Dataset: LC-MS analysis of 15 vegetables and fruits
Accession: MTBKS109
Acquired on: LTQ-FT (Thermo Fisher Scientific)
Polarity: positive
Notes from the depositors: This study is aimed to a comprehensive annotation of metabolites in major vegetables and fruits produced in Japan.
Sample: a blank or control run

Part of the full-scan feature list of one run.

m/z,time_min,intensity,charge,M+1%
328.285,98.90,2.1e4,1,28
282.279,98.93,4.5e4,1,18
640.570,98.97,8.6e3,-,-
581.433,99.01,8.5e3,-,-
613.732,99.01,8.3e3,-,-
428.338,99.04,9.2e3,-,-
310.311,99.04,8.3e3,-,-
581.418,99.12,1.0e4,-,-
445.120,99.23,1.2e4,-,-
338.342,99.27,9.6e3,-,-
526.037,99.38,9.4e3,-,-
526.028,99.41,8.3e3,-,-
649.805,99.56,8.8e3,-,-
310.311,99.63,1.0e4,1,21
282.279,99.71,5.8e4,1,16
546.598,99.74,9.5e3,-,-
581.407,99.78,1.1e4,-,-
428.338,99.92,1.0e4,1,26
690.423,99.99,8.3e3,-,-
526.041,100.03,9.9e3,-,-
552.343,100.03,9.3e3,-,-
345.282,100.10,1.0e4,-,-
391.284,100.18,3.1e4,1,27
581.426,100.18,1.6e4,-,-
526.432,100.18,9.8e3,-,-
329.287,100.18,9.7e3,-,-
736.463,100.18,9.2e3,-,-
253.086,100.21,1.1e4,-,-
482.405,100.21,8.9e3,1,39
328.285,100.24,7.2e4,1,16
282.279,100.24,5.2e4,1,19
640.570,100.24,2.8e4,-,-
359.327,100.24,1.3e4,-,-
614.484,100.24,1.0e4,-,-
328.321,100.24,1.0e4,-,-
338.342,100.24,9.3e3,-,-
581.437,100.28,1.3e4,-,-
526.063,100.28,1.3e4,-,-
613.739,100.28,1.3e4,-,-
649.840,100.28,1.2e4,-,-
552.367,100.28,1.0e4,-,-
552.338,100.31,1.0e4,-,-
526.052,100.35,1.6e4,-,-
613.727,100.35,1.6e4,-,-
653.536,100.35,8.7e3,-,-
1380.822,100.35,8.5e3,-,-
345.282,100.39,1.6e4,-,-
329.288,100.39,9.5e3,-,-
649.811,100.42,1.2e4,-,-
613.721,100.46,9.0e3,-,-
526.037,100.49,1.1e4,-,-
658.511,100.57,1.2e4,1,35
581.399,100.57,1.2e4,-,-
338.342,100.57,1.1e4,-,-
690.420,100.57,9.6e3,-,-
526.056,100.60,1.0e4,-,-
653.536,100.64,8.5e3,-,-
526.043,100.67,1.5e4,-,-
613.714,100.67,1.5e4,-,-
649.814,100.67,1.3e4,-,-
690.426,100.67,1.2e4,-,-
480.301,100.67,1.2e4,-,-
552.344,100.67,1.2e4,-,-
581.412,100.71,1.4e4,-,-
736.452,100.71,9.4e3,-,-
640.562,100.78,1.8e4,-,-
552.328,100.78,8.6e3,-,-
614.485,100.82,2.3e4,1,37
613.703,100.82,1.3e4,-,-
526.033,100.82,1.3e4,-,-
480.293,100.82,9.0e3,-,-
482.406,100.89,1.4e4,-,-
570.458,100.96,2.3e4,1,31
328.285,101.00,2.4e4,-,-
581.424,101.00,1.7e4,-,-
338.342,101.03,1.3e4,-,-
526.060,101.03,1.3e4,-,-
336.326,101.03,1.0e4,-,-
613.723,101.07,1.7e4,-,-
480.309,101.07,1.3e4,-,-
1380.823,101.07,1.0e4,-,-
611.603,101.07,8.8e3,-,-
736.465,101.07,8.6e3,-,-
526.050,101.11,1.6e4,-,-
702.189,101.14,3.3e4,1,40
615.789,101.14,1.4e4,-,-
755.242,101.14,9.9e3,-,-
706.209,101.19,2.2e4,1,30
526.066,101.19,1.4e4,-,-
581.440,101.19,1.4e4,-,-
667.155,101.19,1.3e4,1,44
480.322,101.19,1.0e4,-,-
723.144,101.19,9.6e3,1,62
391.284,101.19,9.5e3,-,-
628.196,101.19,8.3e3,-,-
702.213,101.22,7.2e5,1,51
667.177,101.22,2.4e5,1,41
716.230,101.22,1.9e5,1,50
445.121,101.22,2.7e4,1,26
685.189,101.22,2.4e4,1,53
371.102,101.22,2.3e4,1,26
581.447,101.22,1.6e4,-,-
526.074,101.22,1.5e4,-,-
613.745,101.22,1.5e4,-,-
651.147,101.22,1.4e4,1,38
552.372,101.22,1.3e4,-,-
690.461,101.22,1.3e4,-,-
730.247,101.22,1.2e4,1,48
480.328,101.22,1.2e4,-,-
676.594,101.22,1.0e4,-,-
1104.721,101.22,8.8e3,-,-
674.481,101.26,2.2e4,-,-
429.089,101.26,1.4e4,-,-
682.619,101.26,1.3e4,1,40
841.123,101.26,1.1e4,-,-
561.194,101.26,9.5e3,-,-
592.549,101.30,1.4e4,1,35
1120.607,101.30,1.2e4,-,-
1124.108,101.30,1.2e4,-,-
751.768,101.30,1.2e4,-,-
649.823,101.33,1.5e4,-,-
377.326,101.33,8.3e3,-,-
526.057,101.37,1.6e4,-,-
614.485,101.37,1.4e4,1,33
649.833,101.37,1.3e4,-,-
581.432,101.40,1.6e4,-,-
613.733,101.40,1.6e4,-,-
552.363,101.40,1.2e4,-,-
480.317,101.40,1.2e4,-,-
282.279,101.48,1.1e4,-,-
639.557,101.55,4.9e4,-,-
480.295,101.55,8.5e3,-,-
613.700,101.59,1.3e4,-,-
526.027,101.59,1.1e4,-,-
653.538,101.59,1.1e4,-,-
428.338,101.62,1.2e4,-,-
649.792,101.62,8.8e3,-,-
441.867,101.62,8.4e3,-,-
951.845,101.66,3.6e4,1,65
336.326,101.66,3.5e4,1,23
694.636,101.66,9.3e3,-,-
657.568,101.69,1.2e4,-,-
581.407,101.69,1.2e4,-,-
939.869,101.69,1.1e4,-,-
1380.774,101.69,8.6e3,-,-
526.432,101.73,2.7e4,1,23
526.037,101.73,1.3e4,-,-
645.585,101.73,1.0e4,-,-
690.416,101.73,9.8e3,-,-
282.279,101.77,1.3e4,-,-
649.809,101.77,1.1e4,-,-
1104.635,101.77,9.5e3,-,-
668.611,101.80,3.6e4,-,-
1127.630,101.80,1.1e4,-,-
1122.354,101.80,1.0e4,-,-
1125.866,101.80,8.5e3,-,-
526.031,101.84,1.7e4,-,-
482.406,101.84,1.5e4,-,-
762.350,101.84,1.0e4,-,-
338.342,101.84,8.7e3,1,36
502.118,101.84,8.4e3,-,-
962.241,101.88,1.9e4,-,-
650.628,101.88,1.6e4,-,-
552.342,101.88,1.3e4,-,-
480.299,101.88,1.1e4,-,-
563.832,101.88,8.6e3,-,-
613.710,101.91,1.5e4,-,-
669.603,101.91,1.0e4,-,-
690.406,101.95,1.2e4,-,-
338.342,101.95,1.2e4,1,27
526.026,101.99,1.4e4,-,-
581.395,101.99,1.3e4,-,-
649.797,101.99,1.3e4,-,-
480.288,101.99,1.2e4,-,-
562.950,101.99,1.2e4,-,-
552.326,101.99,1.1e4,-,-
953.862,101.99,9.9e3,-,-
540.481,101.99,9.3e3,-,-
736.429,101.99,8.6e3,-,-
672.380,101.99,8.4e3,-,-
667.607,102.02,2.1e5,-,-
641.574,102.02,1.9e4,1,27
643.588,102.06,2.2e5,-,-
1264.132,102.06,9.0e3,-,-
953.863,102.10,9.4e3,-,-
706.585,102.10,8.8e3,-,-
581.427,102.17,1.6e4,-,-
649.828,102.17,1.5e4,-,-
645.595,102.17,1.3e4,-,-
552.356,102.17,1.2e4,-,-
694.636,102.17,1.2e4,-,-
669.604,102.17,1.1e4,-,-
328.285,102.17,1.1e4,-,-
655.569,102.17,8.6e3,1,51
670.710,102.21,1.3e4,-,-
666.603,102.24,5.5e5,-,-
937.865,102.24,5.4e4,1,66
673.219,102.24,4.4e4,-,-
959.675,102.24,1.5e4,-,-
643.567,102.24,1.0e4,-,-
